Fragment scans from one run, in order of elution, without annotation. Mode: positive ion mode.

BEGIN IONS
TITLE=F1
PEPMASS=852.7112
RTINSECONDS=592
107.961 41
125.085 41
151.108 62
175.140 82
243.209 45
283.261 999
284.259 177
309.243 64
315.282 38
333.199 40
407.298 45
491.375 45
507.359 47
519.371 44
652.572 59
748.924 40
816.550 52
849.457 71
849.690 73
850.566 79
850.636 77
852.707 229
END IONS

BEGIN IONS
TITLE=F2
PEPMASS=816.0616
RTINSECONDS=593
117.088 136
157.120 158
175.129 201
186.120 313
215.141 149
233.173 174
244.163 136
273.185 161
331.220 125
389.251 139
447.293 229
448.297 138
505.333 148
563.374 270
621.418 209
679.460 156
737.509 135
795.538 105
813.084 225
813.585 394
814.088 249
816.062 999
END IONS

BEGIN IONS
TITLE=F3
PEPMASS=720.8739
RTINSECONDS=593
115.069 466
117.085 447
137.105 175
157.120 367
175.129 694
176.130 147
195.145 220
233.173 999
273.197 186
283.261 854
291.218 181
309.279 157
389.252 148
409.266 218
425.306 153
438.295 229
447.288 295
467.322 164
485.334 201
505.333 167
563.362 170
718.517 166
END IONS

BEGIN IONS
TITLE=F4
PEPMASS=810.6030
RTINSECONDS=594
115.072 209
117.086 692
157.119 546
175.130 908
186.122 497
215.142 307
233.173 999
244.164 374
262.195 273
273.183 296
283.259 242
291.213 422
302.207 256
349.257 294
389.249 361
407.300 370
425.307 214
447.292 352
505.336 293
563.379 243
808.686 367
810.607 225
END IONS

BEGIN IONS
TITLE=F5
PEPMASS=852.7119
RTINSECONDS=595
89.056 65
115.066 148
133.083 110
163.077 67
165.078 62
227.135 78
228.235 60
283.262 999
284.264 111
315.292 89
324.289 61
365.134 72
413.363 66
439.268 90
509.377 90
535.398 96
634.567 66
816.055 84
848.629 75
849.557 103
851.044 64
852.715 229
END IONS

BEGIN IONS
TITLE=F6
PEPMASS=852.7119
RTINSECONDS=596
146.088 101
151.112 99
177.110 146
189.163 85
197.145 101
225.040 80
230.143 96
277.207 129
283.261 999
284.263 245
315.280 95
327.292 95
373.268 78
502.385 80
514.298 79
601.358 84
652.593 93
655.418 78
815.553 94
816.064 149
849.679 117
852.709 506
END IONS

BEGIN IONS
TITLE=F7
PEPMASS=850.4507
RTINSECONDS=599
89.055 235
133.085 690
147.044 405
163.075 488
175.128 261
177.109 481
189.093 287
203.132 243
207.101 999
234.176 254
251.127 762
283.261 654
295.160 249
328.200 240
533.380 553
534.377 289
601.355 252
650.561 250
652.583 256
815.043 220
847.691 231
850.445 409
END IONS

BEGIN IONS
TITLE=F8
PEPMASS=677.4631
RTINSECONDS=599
193.086 37
199.171 47
226.949 38
227.201 69
237.069 40
337.102 418
338.108 119
365.134 999
366.138 250
674.469 30
675.472 50
677.455 343
END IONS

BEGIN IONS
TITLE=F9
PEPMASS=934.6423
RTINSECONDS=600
263.209 148
339.190 145
415.179 319
471.242 182
472.229 232
527.302 999
528.303 365
581.234 330
620.303 224
637.299 738
675.359 227
693.364 586
693.506 192
694.366 206
731.405 173
732.415 184
749.426 259
788.498 171
872.565 148
930.651 176
932.677 241
934.632 374
END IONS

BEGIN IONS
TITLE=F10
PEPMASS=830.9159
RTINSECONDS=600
89.057 260
133.082 999
163.076 646
177.108 244
179.115 171
189.089 339
207.102 538
208.104 193
251.128 903
295.154 172
381.224 205
425.258 160
513.306 196
517.388 185
557.316 156
639.336 313
645.379 191
749.436 182
827.441 179
828.446 243
828.670 194
830.916 442
END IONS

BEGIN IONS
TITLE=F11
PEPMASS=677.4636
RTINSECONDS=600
199.166 63
227.197 40
283.257 46
284.267 31
337.103 554
338.105 64
365.133 999
366.136 133
505.352 39
674.491 50
675.467 59
675.507 58
677.467 148
END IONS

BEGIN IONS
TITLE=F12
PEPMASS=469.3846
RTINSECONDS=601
111.073 45
135.078 44
163.068 49
165.091 36
180.988 133
203.140 35
241.193 39
244.131 47
261.106 33
293.109 38
331.127 45
337.110 45
466.374 34
466.427 40
467.384 249
469.379 999
END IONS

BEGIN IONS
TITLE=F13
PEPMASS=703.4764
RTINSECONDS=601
93.059 75
216.928 67
219.091 65
228.131 82
295.225 133
299.070 116
311.293 72
337.103 92
338.117 86
355.063 107
365.132 418
372.106 66
398.225 98
417.236 94
421.211 88
423.366 86
430.081 65
515.369 130
593.393 66
700.469 68
701.492 127
703.474 999
END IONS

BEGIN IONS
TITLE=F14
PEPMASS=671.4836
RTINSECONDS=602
163.117 50
177.123 69
189.111 59
193.988 64
195.101 55
258.209 50
263.244 51
275.266 52
303.150 53
324.222 50
331.143 58
335.219 97
353.270 50
391.245 117
421.260 77
467.378 56
547.345 80
610.412 52
637.461 99
652.619 54
669.485 159
671.484 999
END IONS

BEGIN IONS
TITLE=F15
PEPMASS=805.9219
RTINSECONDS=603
89.053 184
119.048 259
133.083 496
147.043 319
159.096 216
163.074 375
177.108 252
207.102 251
251.127 417
283.262 519
341.016 258
359.019 242
365.136 216
397.078 258
415.088 353
471.153 483
527.214 999
557.333 187
583.275 815
584.284 237
657.354 241
713.409 589
END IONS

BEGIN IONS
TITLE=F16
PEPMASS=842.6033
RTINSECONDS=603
115.070 331
117.088 501
157.118 290
175.128 717
186.122 278
233.169 630
244.168 259
251.186 265
291.212 361
302.206 343
331.238 284
407.304 302
505.331 456
621.417 577
838.456 640
839.466 566
839.578 416
839.673 429
840.134 317
840.568 457
840.662 688
842.601 999
END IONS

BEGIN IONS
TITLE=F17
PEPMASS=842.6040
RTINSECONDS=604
99.077 375
115.071 196
117.086 548
157.118 347
175.129 739
186.121 201
233.172 550
244.164 322
273.185 454
291.218 245
389.252 272
447.286 262
505.336 246
563.378 404
679.459 285
838.468 470
839.591 282
839.646 302
840.126 269
840.568 248
840.632 303
842.599 999
END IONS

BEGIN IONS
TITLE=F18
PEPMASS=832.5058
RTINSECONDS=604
115.073 154
279.081 205
309.279 703
310.285 186
335.148 273
341.007 130
349.015 162
351.003 246
351.072 292
397.072 236
407.131 168
408.133 143
425.072 164
481.206 283
482.223 133
537.276 999
538.272 447
539.269 180
639.335 817
640.350 135
829.572 137
829.626 168
END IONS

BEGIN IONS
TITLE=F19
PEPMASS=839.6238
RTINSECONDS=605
117.087 236
157.119 202
175.129 334
186.121 126
215.140 79
233.172 312
251.179 95
270.708 124
273.186 80
291.215 225
302.203 85
331.232 98
349.253 129
389.256 91
407.295 135
465.338 79
523.383 82
563.374 87
679.454 86
835.480 138
837.460 999
839.619 203
END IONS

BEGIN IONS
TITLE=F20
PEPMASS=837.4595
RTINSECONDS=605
99.076 60
115.071 94
117.087 227
157.119 96
175.129 208
176.128 42
233.172 114
234.176 58
291.214 69
309.274 216
310.280 72
367.271 64
389.251 62
407.296 69
425.311 73
483.355 48
505.333 72
563.376 47
679.467 57
834.701 86
835.479 339
837.460 999
END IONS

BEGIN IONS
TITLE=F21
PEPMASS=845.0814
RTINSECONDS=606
117.088 172
157.118 177
175.131 217
186.121 167
215.143 329
233.172 240
244.166 156
331.224 217
389.248 183
447.294 253
505.337 154
541.223 173
563.373 148
597.288 181
621.418 261
727.435 151
737.497 173
841.583 162
842.100 244
842.602 559
843.113 246
845.084 999
END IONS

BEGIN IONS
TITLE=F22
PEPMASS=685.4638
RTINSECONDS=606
107.081 120
177.091 71
197.161 76
199.121 70
233.077 93
251.089 374
269.098 484
270.104 77
277.210 100
280.159 77
282.279 99
308.149 306
339.318 91
364.214 122
387.262 96
403.246 88
405.222 195
492.373 93
513.353 206
628.454 158
683.504 98
685.462 999
END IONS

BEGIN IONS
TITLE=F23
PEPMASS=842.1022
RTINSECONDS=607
117.086 588
157.119 379
175.130 908
186.120 454
215.143 599
233.172 999
244.163 506
273.184 344
291.216 422
302.205 421
331.225 294
389.251 314
447.294 347
505.340 260
563.374 298
621.418 346
737.502 280
838.463 703
839.468 433
839.629 304
840.123 287
842.100 794
END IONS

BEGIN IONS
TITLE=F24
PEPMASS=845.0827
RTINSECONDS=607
117.088 158
175.132 114
186.121 342
215.140 310
233.173 121
244.164 212
273.182 195
302.207 122
331.227 143
389.249 172
447.290 250
505.332 195
563.378 177
597.291 128
621.414 115
679.457 124
737.497 154
795.546 122
842.101 238
842.602 488
843.102 164
845.081 999
END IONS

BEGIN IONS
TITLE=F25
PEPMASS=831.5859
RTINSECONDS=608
115.071 76
117.088 210
157.117 69
175.132 152
228.200 76
233.170 76
295.006 65
309.277 459
310.279 125
323.003 70
367.030 114
377.085 115
435.194 136
447.288 79
505.336 67
509.263 76
537.267 536
538.276 165
639.334 215
640.356 86
829.629 139
831.583 999
END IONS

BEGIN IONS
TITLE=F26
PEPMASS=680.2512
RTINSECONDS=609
283.262 50
308.144 55
337.103 591
338.100 69
365.134 999
366.136 228
367.134 47
677.475 32
END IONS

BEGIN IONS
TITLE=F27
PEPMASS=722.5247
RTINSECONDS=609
115.070 273
117.087 838
133.078 383
157.118 598
159.133 228
175.130 840
177.111 503
186.120 263
233.173 999
234.172 241
273.180 287
283.260 664
291.213 562
380.246 343
389.249 565
447.294 658
465.346 263
467.308 437
505.336 499
563.375 394
679.461 268
720.634 412
END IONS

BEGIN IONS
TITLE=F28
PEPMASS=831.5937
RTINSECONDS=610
115.072 169
117.083 79
137.107 98
157.117 86
175.130 195
233.173 144
289.192 92
309.241 62
309.276 548
310.281 101
390.263 57
425.311 79
435.129 62
447.283 136
537.289 81
563.366 57
650.631 68
679.467 76
737.506 66
827.611 72
829.627 165
831.585 999
END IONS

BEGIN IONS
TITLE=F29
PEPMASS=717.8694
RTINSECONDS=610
115.073 259
117.088 374
119.049 699
133.081 574
157.114 244
163.074 430
175.130 452
177.107 374
186.121 200
207.103 554
221.151 187
233.176 693
251.129 674
283.259 999
291.216 371
295.162 212
309.235 203
425.316 277
483.350 267
535.481 246
563.380 261
715.462 302
END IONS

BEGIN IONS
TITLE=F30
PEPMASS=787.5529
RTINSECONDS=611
133.093 28
227.199 52
228.202 53
231.204 28
243.210 35
260.236 47
309.276 279
310.278 72
337.103 116
365.129 53
365.154 56
367.147 27
445.231 46
471.298 67
471.341 112
588.539 27
589.535 34
783.573 54
784.587 41
785.526 42
785.600 103
787.553 999
END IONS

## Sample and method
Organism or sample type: Homo sapiens
Acquired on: maXis
Study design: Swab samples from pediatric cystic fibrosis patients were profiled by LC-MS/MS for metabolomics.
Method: maXis LC-MS/MS
Clinical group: pediatric cystic fibrosis
Data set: Pediatric CF samples
